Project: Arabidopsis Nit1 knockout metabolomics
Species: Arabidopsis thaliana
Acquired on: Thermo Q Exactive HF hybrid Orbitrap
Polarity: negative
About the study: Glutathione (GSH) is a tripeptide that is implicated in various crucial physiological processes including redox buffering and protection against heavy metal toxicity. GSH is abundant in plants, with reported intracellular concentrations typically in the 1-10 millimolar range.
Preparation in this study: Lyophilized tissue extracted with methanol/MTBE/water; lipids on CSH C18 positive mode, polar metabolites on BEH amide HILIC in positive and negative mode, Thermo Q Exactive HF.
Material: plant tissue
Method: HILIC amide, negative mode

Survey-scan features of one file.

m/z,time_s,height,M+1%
195.9056,607,2.5e5,-
245.8948,607,2.3e5,-
199.8493,607,2.1e5,-
98.9547,607,2.1e5,-
322.9171,607,1.1e6,-
197.8894,607,5.9e5,-
223.9117,607,4.4e5,-
208.9361,608,2.1e6,-
305.9269,608,1.8e6,-
130.9648,609,2.9e6,-
174.9448,609,2.5e6,-
418.8950,609,2.1e6,18
500.3535,609,4.5e5,-
548.8533,609,4.4e5,-
698.7825,609,3.7e5,-
164.9265,609,3.7e5,-
323.9090,609,3.3e5,-
320.8865,609,3.0e5,-
629.8103,609,2.1e6,18
172.1618,609,5.0e5,-
177.8159,609,4.9e5,-
499.8518,610,2.6e6,15
565.3328,610,6.4e5,-
177.8180,610,5.1e5,-
108.7202,610,3.9e5,-
437.8684,610,3.0e5,-
695.2905,610,2.5e5,-
298.5106,610,2.4e5,-
694.7894,610,3.1e6,16
568.8242,610,1.4e6,9
76.2296,610,1.2e6,-
312.9045,610,8.8e5,-
86.9751,610,7.4e5,-
759.7693,610,6.3e5,-
150.9531,610,5.6e5,-
62.7592,610,5.3e5,-
630.3117,610,5.2e5,74
442.8617,610,4.8e5,-
314.8639,610,3.5e5,-
565.0486,611,1.8e6,-
241.0119,611,1.7e6,-
824.7478,611,1.3e6,-
649.0017,611,1.1e6,-
388.9761,611,8.9e5,-
472.9284,611,7.1e5,-
108.7178,611,7.0e5,-
430.9520,611,6.7e5,-
177.9512,611,6.3e5,-
631.8068,611,4.5e5,-
508.3467,611,3.1e5,-
451.8626,611,3.1e6,11
570.7872,611,2.6e6,5
76.2282,611,2.4e6,-
118.9652,611,1.7e6,-
182.9452,611,1.1e6,-
567.8078,611,9.0e5,-
502.8299,611,7.1e5,-
307.9108,611,6.3e5,-
304.8876,611,6.0e5,-
437.8508,611,5.3e5,-
228.9137,611,4.7e5,-
700.7456,611,4.1e5,-
163.9505,611,3.5e5,-
446.7852,611,3.3e5,-
362.8329,611,3.2e5,-
455.8562,611,2.9e5,-
195.9385,611,2.7e5,-
444.8213,611,2.7e5,-
98.9547,612,8.8e5,-
325.8975,612,6.3e5,-
278.8803,612,3.3e5,-
91.0025,612,2.0e6,-
174.3211,612,5.4e5,-
175.5926,612,5.4e5,-
304.8129,612,5.6e5,-
581.8213,612,5.6e5,-
192.9490,612,3.0e5,-
372.9016,612,2.8e5,-
303.4571,612,2.4e5,-
130.9649,613,2.2e6,-
177.9630,613,2.4e5,-
235.9260,615,4.1e5,-
100.9325,615,4.0e5,-
174.9116,615,2.1e6,-
174.9996,616,1.4e6,-
352.8575,616,2.7e5,-
305.0159,616,2.6e5,-
222.8988,616,4.7e5,-
101.0232,617,5.7e5,-
175.9679,617,4.2e5,-
242.9436,617,3.0e5,-
304.9829,617,2.1e5,-
206.9723,621,8.7e5,-
338.8948,621,8.4e5,-
173.9257,621,3.6e5,-
178.9770,621,3.3e5,-
225.8973,621,2.8e5,-
129.9353,621,2.8e5,-
112.9845,622,3.8e5,-
112.9845,624,4.2e5,-
207.9183,624,4.2e5,-
133.0132,624,3.5e5,-
192.9584,630,1.3e6,-
322.9172,630,8.0e5,14
136.8712,630,2.2e5,-
174.9145,630,2.4e5,-
194.9559,630,2.2e5,-
128.0343,632,1.8e6,-
197.8894,632,1.1e6,-
199.8865,632,3.7e5,-
306.9395,632,2.7e5,-
132.8669,632,2.1e5,-
153.8991,634,4.2e5,3
101.0233,634,5.5e5,-
146.9378,638,2.8e5,-
209.9488,645,3.4e6,-
170.8326,645,6.0e5,-
211.9464,645,5.0e5,-
162.8383,645,4.7e5,-
141.8671,645,4.1e5,-
168.8356,645,3.7e5,-
172.8295,645,2.9e5,11
213.8829,645,2.8e5,-
160.8412,645,4.9e5,-
133.0133,645,3.4e5,-
132.8668,645,2.4e5,-
101.0233,646,5.0e5,-
133.0132,649,3.6e5,-
189.8575,651,2.3e6,-
210.9497,651,4.1e5,16
133.0133,651,3.9e5,-
101.0233,652,5.4e5,-
143.8642,652,2.4e5,-
141.8671,652,4.2e5,-
101.0234,653,4.2e5,-
132.8668,656,2.3e5,-
101.0233,656,6.2e5,-
132.8669,657,2.4e5,-
133.0133,659,6.2e5,-
191.0192,659,2.5e6,7
224.9087,659,1.5e6,-
180.9183,660,2.9e5,-
103.9189,660,2.6e5,-
168.8863,661,1.6e6,-
201.8475,661,2.5e5,-
146.9605,661,2.1e5,-
191.8546,663,3.7e5,-
101.0234,663,4.8e5,-
133.0133,664,5.3e5,-
199.8494,664,5.8e5,-
101.0233,664,5.5e5,-
195.8548,665,1.0e6,-
103.9189,665,2.2e5,-
197.8518,666,1.2e6,-
103.9188,669,2.7e5,-
185.8651,669,2.5e5,-
133.0132,670,4.8e5,-
101.0233,672,5.8e5,-
103.9188,672,2.8e5,-
132.8668,673,2.7e5,-
96.9684,676,2.3e5,-
101.0233,676,5.8e5,6
222.8740,676,5.5e5,-
133.0132,677,4.4e5,-
224.8710,678,4.8e5,-
226.8695,679,2.6e5,-
101.0233,680,5.9e5,-
101.0234,683,4.5e5,-
101.0233,683,5.8e5,-
96.9684,683,2.4e5,-
133.0132,685,4.7e5,-
132.8669,686,2.7e5,-
132.8669,690,2.7e5,-
101.0233,691,6.2e5,-
112.9845,691,6.3e5,2
190.9280,693,6.6e5,5
289.9370,694,2.5e5,-
112.9847,695,5.0e5,-
96.9684,695,2.6e5,-
256.9553,695,2.4e5,-
146.9377,696,5.7e5,-
133.0132,696,4.6e5,-
178.9772,697,6.8e5,-
133.0132,698,4.7e5,-
152.9777,699,2.6e5,-
206.9724,700,4.8e5,6
154.9734,700,3.1e5,-
103.9188,701,4.1e5,-
180.9729,702,9.7e5,-
101.0233,703,6.8e5,-
186.8971,703,3.7e5,-
154.9734,705,3.1e5,-
96.9684,706,2.4e5,-
122.8932,706,3.4e5,-
112.9847,709,5.2e5,-
133.0132,710,4.7e5,-
103.9188,712,4.1e5,-
149.9119,712,2.2e5,-
195.9056,712,3.5e6,-
101.0233,712,6.2e5,-
170.8834,712,6.1e5,-
60.4744,712,2.8e5,-
133.0132,714,4.8e5,-
128.0343,715,1.9e6,-
239.9037,715,1.7e6,-
132.8668,717,2.8e5,-
213.9163,717,3.2e5,-
212.8844,720,8.7e5,-
193.9102,720,2.2e5,-
101.0233,721,5.5e5,-
133.0132,722,5.2e5,-
146.9377,723,3.8e5,-
168.8863,726,1.9e6,-
133.0132,726,5.2e5,-
132.8668,726,2.6e5,-
101.0233,731,5.2e5,-
275.9975,731,3.4e5,-
122.8930,733,4.6e5,-
101.0233,734,4.7e5,-
133.0132,736,5.3e5,-
101.0233,737,4.7e5,-
146.9378,737,3.2e5,-
133.0132,740,5.3e5,-
215.8805,740,3.2e5,-
132.8668,741,2.6e5,-
128.0343,742,1.9e6,-
101.0232,742,5.3e5,-
141.8671,742,3.7e5,-
101.0233,743,5.0e5,-
112.9847,744,5.4e5,3
133.0132,746,5.8e5,-
128.0343,746,2.0e6,-
101.0233,750,4.7e5,-
168.8863,752,1.6e6,-
133.0132,755,5.9e5,-
91.0025,755,2.2e6,-
132.8668,757,2.2e5,-
103.9188,760,2.2e5,-
240.9021,760,7.5e5,-
146.9378,761,2.3e5,-
129.9748,764,2.3e5,-
168.8863,766,1.3e6,-
101.0232,766,4.5e5,7
395.8821,766,2.3e5,-
101.0232,769,4.7e5,-
129.9747,771,2.2e5,-
133.0132,774,6.3e5,-
101.0232,776,4.1e5,-
146.9689,777,2.4e5,-
101.0232,781,4.1e5,-
101.0232,783,4.1e5,-
129.9747,784,2.2e5,-
133.0132,785,6.4e5,-
116.9274,786,2.4e5,-
211.9464,787,2.9e5,-
129.9747,787,2.1e5,-
112.9847,792,4.8e5,-
116.9274,793,2.5e5,-
243.8991,793,2.1e6,-
245.8949,793,7.9e5,-
486.8770,793,2.5e5,-
101.0232,794,3.9e5,-
100.9325,795,2.3e5,-
101.0232,797,3.7e5,-
116.9274,797,2.6e5,-
100.9324,799,2.2e5,-
112.9847,799,4.3e5,-
91.0026,801,2.0e6,-
116.9274,802,2.7e5,-
112.9847,803,4.6e5,-
100.9325,803,2.5e5,-
101.0232,804,3.5e5,-
129.9747,805,2.2e5,-
401.8992,806,6.1e5,-
116.9274,806,3.0e5,-
161.9128,806,2.3e5,-
100.9325,806,2.6e5,-
100.9324,808,2.8e5,-
161.9128,811,2.3e5,-
231.9434,812,1.5e6,-
162.9391,812,4.3e5,-
116.9274,812,3.2e5,-
100.9324,812,3.0e5,-
101.0232,812,3.7e5,-
129.9748,813,2.1e5,-
116.9274,817,3.3e5,-
101.0233,817,3.6e5,-
119.9459,817,2.1e5,-
417.8733,818,2.7e5,-
116.9274,818,3.3e5,-
168.8863,819,3.7e5,-
101.0232,819,3.5e5,-
161.9128,819,2.6e5,-
128.0343,822,2.0e6,-
316.9214,822,7.7e5,-
116.9274,823,3.4e5,-
101.0233,824,3.6e5,-
161.9128,824,2.8e5,-
119.9459,828,2.2e5,-
100.9324,829,4.5e5,-
116.9274,829,4.3e5,-
162.9391,830,4.4e5,-
119.9459,830,2.1e5,-
134.8936,835,2.2e5,-
101.0232,836,2.8e5,-
119.9459,836,2.2e5,-
100.9325,837,5.3e5,-
128.0343,838,2.1e6,-
116.9274,838,4.6e5,-
101.0232,838,3.5e5,-
161.9128,838,3.3e5,-
134.8937,838,2.6e5,-
119.9459,839,2.3e5,-
265.9123,841,3.5e5,11
112.9847,841,3.7e5,-
161.9128,845,3.1e5,-
101.0232,845,2.9e5,-
119.9458,847,2.4e5,-
115.9197,847,2.1e5,-
128.0343,849,2.1e6,-
101.0232,849,3.0e5,-
134.8940,850,2.1e5,-
119.9459,851,3.0e5,-
161.9128,855,3.6e5,-
144.9225,855,2.9e5,-
115.9196,861,3.5e5,-
101.0234,862,2.3e5,-
144.9225,862,4.2e5,-
128.0343,863,2.2e6,-
112.9847,863,4.2e5,-
112.9845,865,4.6e5,-
144.9225,865,4.7e5,-
134.8936,866,3.5e5,-
115.9196,867,5.2e5,-
144.9225,868,5.3e5,-
119.9460,870,4.5e5,-
112.9847,870,3.7e5,-
128.0343,871,2.1e6,-
101.9326,871,2.3e5,-
133.0132,871,4.9e5,-
101.0232,871,2.5e5,-
144.9225,873,6.1e5,-
101.9326,873,2.2e5,-
128.0343,875,2.2e6,-
115.9196,875,6.5e5,-
133.0132,875,5.0e5,-
112.9847,875,3.9e5,-
134.8938,875,3.8e5,-
128.0343,876,2.1e6,-
101.9326,876,2.7e5,-
121.9430,876,2.2e5,-
115.9196,878,7.4e5,-
144.9225,880,7.4e5,-
134.8936,880,3.8e5,-
112.9846,882,4.2e5,-
115.9196,882,7.9e5,-
144.9225,882,7.4e5,-
162.8383,882,3.6e5,-
112.9847,883,3.9e5,-
144.9225,884,7.8e5,-
128.0343,886,2.2e6,0
133.0132,886,5.0e5,-
101.0232,886,2.4e5,-
134.8937,887,4.1e5,-
121.9430,887,2.3e5,-
144.9225,889,8.6e5,-
133.0132,889,5.2e5,-
115.9196,891,9.0e5,-
144.9225,891,8.5e5,-
112.9846,892,4.2e5,-
112.9845,895,4.4e5,-
128.0343,896,2.4e6,-
115.9196,896,8.8e5,-
119.9459,896,8.7e5,-
133.0132,896,5.2e5,-
